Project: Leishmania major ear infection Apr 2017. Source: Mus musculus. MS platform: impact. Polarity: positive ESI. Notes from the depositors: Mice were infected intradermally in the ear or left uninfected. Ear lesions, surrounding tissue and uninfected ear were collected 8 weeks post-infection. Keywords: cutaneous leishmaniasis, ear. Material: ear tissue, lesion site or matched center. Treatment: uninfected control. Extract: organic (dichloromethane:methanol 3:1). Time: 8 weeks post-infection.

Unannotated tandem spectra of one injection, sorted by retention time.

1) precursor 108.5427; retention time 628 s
mz,intensity
78.0081,11
78.9966,16
79.0596,13
84.0088,17
87.0120,10
90.9553,9
93.0108,14
93.0431,9
96.0170,100
103.9788,13
105.0055,13

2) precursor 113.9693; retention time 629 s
mz,intensity
84.0224,5
90.9549,100
100.9497,13
108.9638,12
113.9725,5

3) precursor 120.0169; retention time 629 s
mz,intensity
78.9782,7
78.9927,45
97.0024,100
102.9557,6
104.9989,11
105.0519,9
108.9568,4
115.0086,5

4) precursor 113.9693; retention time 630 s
mz,intensity
90.9545,100
91.0090,10
92.9592,9
100.9481,16
108.9645,70
110.9767,6
113.9705,13

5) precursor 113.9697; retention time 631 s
mz,intensity
74.9419,10
90.9536,100
92.9556,4
100.9481,14
108.9622,38
113.9684,7
